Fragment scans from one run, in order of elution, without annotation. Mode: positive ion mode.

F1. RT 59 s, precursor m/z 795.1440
56.9653(5); 98.9754(5); 116.9860(7); 134.9965(6); 205.0176(5); 221.0125(16); 221.0489(5); 223.0282(23); 235.9995(4); 237.0438(4); 239.0229(22); 241.0385(5); 247.0279(6); 257.0335(3); 265.0383(7); 291.0173(6); 309.0278(35); 327.0388(34); 437.0548(6); 455.0656(5); 525.0707(3); 543.0815(100)

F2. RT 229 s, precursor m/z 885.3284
62.9822(4); 132.9873(9); 201.0864(5); 231.0969(2); 239.0291(2); 261.0134(4); 279.0238(12); 297.0341(14); 465.1501(100)

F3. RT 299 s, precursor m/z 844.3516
110.0601(2); 147.0444(2); 166.1229(5); 167.1306(5); 179.0317(8); 180.1384(4); 182.1904(2); 250.2167(18); 272.1983(13); 275.0525(23); 300.2319(7); 318.2427(42); 340.2250(6); 343.0793(100); 524.2621(17); 570.3070(5); 592.2891(6); 844.3525(36)

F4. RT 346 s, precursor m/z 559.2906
67.0546(1); 94.0708(1); 142.9388(2); 146.9980(1); 150.8558(1); 161.0011(1); 163.9381(1); 211.2359(1); 217.2433(1); 246.7904(1); 265.9259(1); 280.8437(1); 294.1360(1); 353.2788(1); 358.4249(1); 379.2993(1); 412.3152(2); 439.3401(5); 441.6766(1); 510.8212(1); 527.3340(4); 559.2897(100)

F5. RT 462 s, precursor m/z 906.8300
90.9767(42); 158.9643(53); 226.9518(100); 294.9385(5); 362.9268(20); 430.9141(8); 498.9015(3); 566.8893(3); 634.8770(5); 702.8644(3)

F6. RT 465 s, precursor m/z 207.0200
115.9641(100); 116.9719(5); 133.9747(46); 138.9801(2); 156.9908(29); 165.9911(14); 184.0017(23); 207.0177(10)

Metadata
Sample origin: Methylobacter tundripaludum
Mass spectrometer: Q-Exactive
Study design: Non-targeted MS/MS screening of natural products from the methanotroph Methylobacter tundripaludum. Wild type, a knockout mutant and 15N-labelled cultures were analysed, along with chromatographic fractions for structure elucidation.
Preparation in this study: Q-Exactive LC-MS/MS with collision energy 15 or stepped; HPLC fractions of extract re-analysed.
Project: Methylobacter Natural Product Discovery
